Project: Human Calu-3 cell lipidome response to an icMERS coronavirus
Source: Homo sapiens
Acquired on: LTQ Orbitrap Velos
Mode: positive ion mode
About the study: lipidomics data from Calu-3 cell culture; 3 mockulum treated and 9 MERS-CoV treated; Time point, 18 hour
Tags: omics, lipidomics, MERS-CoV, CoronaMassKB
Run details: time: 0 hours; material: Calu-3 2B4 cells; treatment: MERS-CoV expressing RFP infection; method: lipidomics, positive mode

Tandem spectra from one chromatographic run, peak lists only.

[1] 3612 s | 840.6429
(183.9736, 99)
(184.9512, 2)
(207.8981, 4)
(633.6966, 5)
(641.5944, 2)
(654.7531, 3)
(655.6306, 100)
(699.7525, 2)
(717.5419, 3)
(742.6892, 4)
(753.6946, 7)
(780.9213, 4)
(781.6997, 18)
(782.6953, 8)
(797.6863, 6)
(822.7125, 4)

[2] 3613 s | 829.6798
(183.9770, 100)
(309.3256, 3)
(629.7286, 2)
(630.6230, 14)
(644.7398, 6)
(666.7141, 3)
(667.7328, 9)
(688.7535, 2)
(706.7249, 3)
(731.6212, 3)
(769.8406, 4)
(770.6866, 6)
(786.1134, 4)
(786.7524, 15)
(811.7596, 43)

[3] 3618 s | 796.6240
(184.0053, 86)
(528.4988, 4)
(612.6461, 2)
(613.6097, 4)
(654.9368, 9)
(655.6605, 100)
(656.2887, 2)
(735.7137, 4)
(736.6301, 50)
(737.6097, 41)
(752.5889, 6)
(753.6168, 2)
(796.6309, 8)

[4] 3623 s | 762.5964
(183.9887, 100)
(184.9561, 10)
(185.9777, 2)
(294.3013, 11)
(577.5556, 3)
(621.6382, 6)
(638.6697, 2)
(663.4894, 4)

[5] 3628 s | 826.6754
(120.9660, 6)
(124.0372, 2)
(124.9996, 3)
(164.0083, 4)
(184.0734, 100)
(185.0773, 7)
(186.0777, 2)
(222.0141, 16)
(335.3290, 2)
(487.2221, 3)
(605.5500, 7)
(627.5325, 6)
(643.5876, 7)
(685.5519, 9)
(767.5767, 5)
(783.5289, 8)

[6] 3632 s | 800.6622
(183.9939, 100)
(185.0050, 15)
(186.0732, 4)
(615.6995, 3)
(620.6979, 4)
(657.8628, 3)
(658.7063, 4)
(659.7283, 24)
(740.6654, 3)
(741.6988, 7)
(757.6188, 14)
(781.9360, 3)
(782.8323, 14)

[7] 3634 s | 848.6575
(184.0736, 12)
(848.6591, 100)

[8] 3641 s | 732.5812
(95.0853, 6)
(109.1011, 5)
(184.0735, 100)
(267.2879, 5)
(294.3145, 5)
(295.3186, 6)
(339.2896, 54)
(340.2929, 82)
(341.2959, 49)
(364.2615, 7)
(365.2645, 10)
(366.2671, 5)
(367.3211, 39)
(368.3244, 67)
(369.3271, 45)
(392.2925, 8)
(393.2963, 13)
(394.2989, 8)

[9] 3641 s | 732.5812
(184.0051, 10)
(339.3219, 15)
(340.3160, 21)
(341.3290, 12)
(364.3091, 44)
(365.2963, 62)
(366.2760, 30)
(367.3335, 10)
(368.3350, 19)
(369.3494, 13)
(391.4326, 3)
(392.3400, 62)
(393.3376, 100)
(394.3126, 57)
(591.6480, 4)
(713.7134, 8)
(714.6499, 43)

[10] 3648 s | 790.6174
(183.9926, 60)
(184.9925, 13)
(185.9601, 3)
(605.6022, 100)
(747.4802, 2)

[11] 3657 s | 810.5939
(183.9786, 6)
(627.6085, 17)
(629.6905, 6)
(630.6740, 3)
(647.6843, 3)
(669.6610, 9)
(750.8608, 10)
(751.5984, 100)

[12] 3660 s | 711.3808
(307.2848, 3)
(308.3049, 6)
(319.2729, 24)
(337.2644, 100)
(339.9702, 30)
(441.2164, 13)
(442.3309, 11)
(470.2760, 2)
(564.6136, 5)
(572.6053, 3)
(586.5195, 2)
(590.6003, 33)
(591.5817, 19)
(612.5793, 37)
(613.6090, 12)
(666.7055, 2)
(692.8473, 5)
(694.2304, 73)

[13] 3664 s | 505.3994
(95.0850, 71)
(97.1009, 78)
(109.1010, 98)
(111.1169, 44)
(118.0462, 33)
(118.0630, 35)
(121.0999, 32)
(123.1169, 100)
(137.1329, 57)
(151.1476, 54)
(172.2084, 36)
(197.1899, 40)
(306.9717, 39)
(385.1070, 37)
(432.5260, 35)
(436.2438, 32)
(446.2746, 48)
(455.4572, 91)

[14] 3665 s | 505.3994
(123.0120, 5)
(137.1540, 6)
(351.1735, 6)
(365.3531, 4)
(389.3496, 5)
(443.3720, 4)
(445.4769, 10)
(446.2983, 5)
(447.4653, 13)
(449.4393, 4)
(461.3888, 5)
(463.5463, 8)
(469.5682, 13)
(477.7011, 4)
(487.4509, 100)
(488.4249, 19)
(489.5275, 5)
(496.8476, 14)

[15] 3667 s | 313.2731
(71.1016, 4)
(81.0220, 9)
(83.1034, 11)
(85.0998, 4)
(95.0204, 14)
(97.0373, 7)
(109.0371, 13)
(110.9908, 3)
(123.0177, 13)
(125.0302, 5)
(137.0159, 8)
(151.1534, 5)
(165.1731, 4)
(221.1554, 8)
(239.1951, 42)
(257.2207, 53)
(295.1695, 3)
(313.2703, 100)

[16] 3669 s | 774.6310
(184.0735, 100)
(185.0770, 15)
(186.0777, 5)

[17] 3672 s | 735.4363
(184.0078, 50)
(184.9743, 5)
(322.0143, 25)
(361.4016, 32)
(379.3945, 100)
(396.4601, 2)
(589.6234, 16)
(592.7930, 5)
(593.6896, 20)
(594.6419, 18)
(611.6443, 24)
(615.6852, 3)
(637.6935, 5)
(716.8123, 4)
(718.2690, 44)

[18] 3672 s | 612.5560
(149.0440, 24)
(221.0847, 32)
(264.2683, 100)
(281.0508, 15)
(284.2940, 14)
(313.2733, 62)
(339.2896, 61)
(355.0709, 51)
(356.0698, 35)
(357.0668, 62)
(384.3833, 23)
(412.4140, 45)
(440.4453, 73)
(454.4639, 16)
(482.4913, 28)
(577.5236, 37)
(578.6254, 18)
(594.5718, 45)

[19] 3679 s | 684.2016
(147.0656, 9)
(149.0450, 28)
(207.0326, 10)
(221.0846, 46)
(223.0640, 7)
(225.0432, 26)
(239.0953, 14)
(266.9992, 10)
(281.0515, 19)
(285.0099, 17)
(299.0621, 12)
(341.0180, 100)
(355.0704, 67)
(359.0289, 75)
(400.9851, 17)
(418.9951, 5)
(429.0888, 40)
(475.0031, 7)

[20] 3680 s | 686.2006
(147.0656, 21)
(149.0448, 56)
(221.0844, 68)
(223.0795, 23)
(225.0436, 36)
(239.0950, 24)
(281.0515, 21)
(341.0175, 92)
(342.0181, 58)
(343.0154, 100)
(355.0703, 64)
(356.0698, 33)
(357.0674, 74)
(359.0286, 76)
(360.0285, 38)
(361.0261, 76)
(429.0881, 26)
(431.0873, 47)

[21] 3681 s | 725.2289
(351.3143, 6)
(361.2717, 28)
(362.3932, 7)
(364.2769, 100)
(365.3264, 44)
(468.5690, 4)
(578.6274, 7)
(600.7854, 22)
(601.5757, 19)
(627.0760, 6)
(627.7313, 15)
(665.7409, 5)
(666.5793, 42)
(681.5495, 40)
(682.5815, 16)
(706.6947, 17)
(707.6020, 19)
(708.4066, 4)

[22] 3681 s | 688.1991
(149.0449, 40)
(221.0845, 39)
(223.0808, 35)
(225.0434, 27)
(341.0173, 31)
(342.0182, 42)
(343.0155, 100)
(344.0159, 42)
(345.0138, 41)
(357.0678, 66)
(358.0675, 23)
(359.0603, 30)
(360.0295, 24)
(361.0258, 80)
(362.0264, 30)
(363.0244, 29)
(431.0871, 36)
(433.0845, 26)

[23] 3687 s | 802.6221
(184.0547, 21)
(442.4096, 3)
(640.7708, 100)
(661.7072, 6)
(679.7020, 3)
(759.6729, 35)

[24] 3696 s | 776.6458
(184.0735, 100)
(185.0770, 21)
(186.0778, 7)
(652.6014, 13)

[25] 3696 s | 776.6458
(184.0233, 100)
(185.0076, 22)
(186.0042, 5)
(652.7576, 73)
(733.7579, 2)

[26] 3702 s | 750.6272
(146.9816, 2)
(184.0733, 100)
(185.0769, 25)
(186.0775, 10)
(626.5840, 20)

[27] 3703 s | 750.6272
(184.0177, 100)
(184.9890, 28)
(185.9911, 9)
(364.2526, 8)
(387.3859, 2)
(390.3232, 5)
(609.5914, 7)
(626.6634, 33)
(732.6359, 3)

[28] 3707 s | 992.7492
(389.1315, 29)
(627.7737, 19)
(645.6639, 11)
(708.4445, 25)
(796.7880, 42)
(810.7517, 23)
(811.8632, 11)
(812.9515, 18)
(824.6805, 19)
(878.3195, 9)
(885.0279, 13)
(899.2672, 12)
(909.1133, 15)
(932.6899, 16)
(933.6564, 100)
(949.5103, 10)
(975.0790, 98)
(976.0206, 26)

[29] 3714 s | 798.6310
(146.9819, 6)
(184.0734, 100)
(264.2687, 5)
(265.2721, 4)
(592.5746, 6)
(593.5780, 3)
(614.5568, 3)
(738.5493, 18)
(739.5524, 12)
(798.6317, 5)

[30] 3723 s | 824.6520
(184.0096, 100)
(184.8135, 2)
(641.7849, 7)
(683.7170, 24)
(764.7370, 11)
(765.6958, 49)
(780.7071, 2)
(781.7430, 9)

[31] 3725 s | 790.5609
(184.0176, 100)
(184.9860, 15)
(186.0041, 4)
(605.6389, 93)
(731.6890, 2)
(747.6522, 3)
(771.8747, 2)

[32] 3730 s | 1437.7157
(652.6439, 22)
(718.8240, 18)
(738.8231, 24)
(746.7727, 23)
(773.6965, 25)
(774.6475, 20)
(775.6051, 20)
(796.8502, 100)
(839.7156, 19)
(948.6573, 17)
(957.9756, 25)
(1100.0673, 24)
(1209.7278, 19)
(1309.2539, 19)
(1364.2358, 19)
(1377.1262, 45)
(1407.1553, 18)
(1419.0984, 50)

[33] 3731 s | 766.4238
(184.0278, 10)
(406.3824, 4)
(414.3945, 3)
(428.3448, 2)
(603.7940, 4)
(625.7174, 17)
(641.6520, 3)
(642.7135, 3)
(643.7916, 3)
(668.6178, 13)
(707.6017, 57)
(723.6329, 100)
(748.8154, 5)
(749.7346, 4)

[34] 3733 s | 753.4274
(361.4152, 20)
(362.2923, 16)
(364.2961, 13)
(365.3734, 6)
(389.3713, 5)
(392.3306, 72)
(393.2896, 59)
(414.3402, 11)
(590.7108, 5)
(611.6758, 6)
(612.6435, 25)
(628.6442, 53)
(629.6274, 43)
(655.6313, 14)
(694.2906, 5)
(709.6127, 100)
(710.5881, 79)
(735.6340, 23)

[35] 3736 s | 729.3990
(334.2006, 9)
(335.4148, 11)
(339.2817, 9)
(341.0598, 9)
(342.0772, 23)
(342.9523, 9)
(352.4254, 26)
(353.4340, 93)
(390.3201, 26)
(391.4708, 31)
(393.3249, 18)
(657.6231, 10)
(670.6641, 24)
(671.9207, 9)
(685.6719, 9)
(711.0319, 15)
(711.9313, 60)
(712.6119, 100)

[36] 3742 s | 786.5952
(183.9776, 100)
(184.8588, 3)
(624.7097, 15)
(645.6899, 14)
(663.6929, 6)
(688.7325, 2)
(726.5837, 8)
(727.6631, 7)
(768.7468, 6)

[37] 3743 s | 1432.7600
(709.6910, 34)
(729.6931, 46)
(796.7043, 34)
(823.5494, 27)
(846.5502, 52)
(858.6345, 25)
(878.7979, 25)
(895.9470, 22)
(963.8983, 30)
(1160.8000, 21)
(1169.6405, 50)
(1295.9906, 56)
(1334.9888, 30)
(1372.0613, 28)
(1383.8358, 26)
(1395.9111, 38)
(1414.4735, 20)
(1415.5341, 100)

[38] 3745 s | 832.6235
(184.0148, 6)
(359.3081, 14)
(387.3428, 13)
(413.4601, 3)
(420.4404, 6)
(446.3946, 49)
(472.4806, 10)
(474.4511, 100)
(482.2439, 4)
(633.7826, 8)
(647.7363, 5)
(691.6684, 5)
(745.5992, 2)
(773.7424, 5)
(789.7623, 7)
(814.7248, 23)

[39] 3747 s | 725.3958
(333.3703, 24)
(339.9849, 24)
(351.3747, 100)
(364.3096, 3)
(707.2769, 8)
(708.3779, 46)

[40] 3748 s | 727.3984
(333.3989, 13)
(339.9932, 15)
(341.0491, 17)
(342.0396, 24)
(351.3198, 100)
(352.4326, 37)
(353.4030, 45)
(364.4385, 12)
(365.3671, 5)
(453.5406, 10)
(552.5508, 9)
(603.8310, 9)
(667.5602, 6)
(668.7836, 20)
(669.7772, 5)
(708.4585, 7)
(709.6376, 38)
(710.4757, 72)

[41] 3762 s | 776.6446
(124.9999, 2)
(184.0734, 100)
(185.0770, 22)
(186.0776, 8)
(652.6008, 13)

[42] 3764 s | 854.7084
(104.1067, 2)
(120.9664, 3)
(124.9995, 4)
(146.9823, 4)
(184.0735, 100)
(185.0772, 4)
(233.9997, 2)
(670.5941, 2)
(671.6146, 11)
(691.6137, 2)
(737.5358, 3)

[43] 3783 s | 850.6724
(124.9997, 1)
(184.0734, 18)
(850.6737, 100)

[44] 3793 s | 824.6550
(183.9953, 53)
(641.7308, 5)
(683.6708, 58)
(701.6338, 2)
(764.6751, 11)
(765.6738, 100)
(806.7621, 2)

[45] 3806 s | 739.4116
(340.0665, 24)
(347.4037, 32)
(363.9409, 3)
(365.4072, 100)
(442.3405, 2)
(498.5045, 3)
(592.7218, 16)
(593.7196, 5)
(614.7092, 16)
(615.7533, 5)
(618.6925, 19)
(619.7573, 18)
(640.6588, 19)
(641.7720, 11)
(679.4882, 6)
(720.9321, 7)
(721.8335, 20)
(722.4890, 31)

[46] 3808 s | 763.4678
(184.0224, 42)
(185.0370, 5)
(283.0394, 5)
(322.0595, 20)
(389.4549, 44)
(406.4651, 4)
(407.4670, 100)
(506.3080, 6)
(507.2886, 4)
(578.7468, 3)
(617.7398, 4)
(621.7789, 10)
(622.7528, 8)
(639.7581, 4)
(643.7870, 3)
(665.7712, 4)
(745.2256, 4)
(746.3820, 27)

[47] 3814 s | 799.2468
(183.9763, 73)
(185.0313, 4)
(591.6816, 3)
(593.7145, 3)
(614.8206, 3)
(615.6575, 3)
(657.6871, 11)
(658.7014, 8)
(711.5991, 3)
(738.6390, 13)
(739.6951, 100)
(740.5952, 18)
(741.7301, 3)
(755.4990, 7)
(756.6130, 4)
(763.7745, 3)
(780.7541, 10)
(781.6942, 12)

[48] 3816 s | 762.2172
(184.0211, 61)
(185.0174, 9)
(281.0883, 12)
(282.0401, 13)
(283.0573, 24)
(284.1760, 7)
(357.1243, 6)
(430.1362, 5)
(431.1566, 16)
(432.1299, 7)
(433.2190, 7)
(505.1884, 19)
(506.2400, 15)
(507.1688, 23)
(619.7864, 11)
(620.7186, 100)
(621.6988, 31)
(743.8152, 5)

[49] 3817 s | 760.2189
(149.0448, 10)
(184.0733, 100)
(221.0844, 9)
(281.0511, 18)
(282.0513, 6)
(283.0486, 9)
(299.0617, 10)
(339.2894, 10)
(340.2927, 10)
(341.0171, 9)
(343.0153, 6)
(355.0699, 8)
(357.0684, 6)
(367.3199, 7)
(368.3244, 8)
(395.3523, 6)
(396.3556, 7)
(417.0347, 10)

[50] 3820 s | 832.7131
(183.9872, 29)
(184.9740, 4)
(311.3002, 3)
(385.2847, 6)
(446.4187, 3)
(448.3692, 31)
(633.6142, 3)
(647.6708, 4)
(668.7314, 10)
(669.7473, 26)
(670.7342, 100)
(691.7438, 5)
(709.6275, 3)
(773.6432, 4)
(788.8572, 2)
(789.7085, 30)
(814.7100, 22)
(815.6349, 2)

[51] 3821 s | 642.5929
(292.3457, 4)
(339.4079, 21)
(341.3749, 36)
(343.3519, 22)
(355.3470, 9)
(369.3335, 6)
(383.4721, 6)
(397.4596, 4)
(469.5616, 3)
(470.5421, 3)
(509.7113, 3)
(537.6145, 9)
(565.4100, 3)
(606.9400, 6)
(607.6807, 82)
(624.7300, 88)
(625.6661, 100)
(626.6675, 3)

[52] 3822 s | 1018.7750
(522.6132, 16)
(749.2126, 13)
(768.8306, 14)
(796.6734, 15)
(806.7939, 14)
(856.8404, 100)
(878.8297, 40)
(890.9560, 21)
(895.6261, 18)
(904.9548, 18)
(931.3713, 36)
(933.3434, 22)
(957.0844, 30)
(958.6588, 51)
(961.0508, 40)
(983.7416, 13)
(1000.7840, 84)
(1010.0978, 14)

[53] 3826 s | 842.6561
(183.9872, 100)
(376.3997, 3)
(657.7172, 7)
(782.6821, 2)
(783.6339, 8)
(784.7828, 7)
(824.9113, 8)

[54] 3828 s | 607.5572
(247.3082, 4)
(265.2622, 16)
(266.2322, 15)
(267.2177, 10)
(268.2488, 9)
(269.2463, 4)
(323.3799, 4)
(339.2924, 35)
(342.3801, 3)
(343.3571, 3)
(495.4241, 7)
(515.6642, 3)
(533.5758, 4)
(551.3625, 58)
(552.0916, 2)
(588.8250, 4)
(589.6592, 100)
(590.6261, 7)

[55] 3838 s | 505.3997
(139.0988, 22)
(151.1411, 26)
(205.1431, 23)
(263.3051, 24)
(309.3288, 46)
(365.2669, 24)
(417.4344, 34)
(431.5109, 23)
(445.4190, 41)
(447.3927, 26)
(449.3270, 25)
(461.7693, 22)
(463.1859, 41)
(486.9872, 65)
(488.5289, 48)
(489.5018, 26)
(495.9594, 27)
(497.0928, 100)

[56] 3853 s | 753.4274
(340.0274, 19)
(361.4211, 35)
(379.3912, 100)
(735.2825, 3)
(736.3635, 31)

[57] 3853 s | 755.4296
(340.0539, 18)
(341.1438, 13)
(342.0457, 19)
(361.4390, 25)
(363.4429, 26)
(377.9347, 3)
(379.4387, 100)
(380.4583, 55)
(381.4558, 69)
(392.4399, 2)
(632.9128, 3)
(695.5874, 6)
(696.6539, 8)
(711.6628, 5)
(736.5805, 6)
(738.2905, 79)
(739.0666, 6)

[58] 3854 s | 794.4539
(120.9661, 4)
(124.9997, 2)
(146.9818, 14)
(164.0086, 6)
(184.0734, 100)
(185.0772, 4)
(186.0778, 2)
(264.2686, 2)
(307.2988, 4)
(589.5553, 4)
(611.5405, 3)
(670.6086, 4)
(735.5294, 15)
(751.5611, 6)

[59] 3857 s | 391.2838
(113.0171, 29)
(148.9187, 100)
(166.9615, 18)
(261.1998, 14)
(279.0891, 99)
(294.2686, 11)
(373.3188, 14)
(374.2038, 4)

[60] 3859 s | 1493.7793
(591.6050, 11)
(761.6328, 5)
(777.8232, 16)
(815.8717, 15)
(870.5443, 11)
(877.5403, 11)
(891.4084, 100)
(896.6836, 21)
(984.7936, 12)
(1155.3097, 17)
(1189.8865, 24)
(1208.4596, 12)
(1347.2062, 34)
(1376.3156, 11)
(1475.3459, 11)
(1476.2063, 34)
(1477.3102, 33)
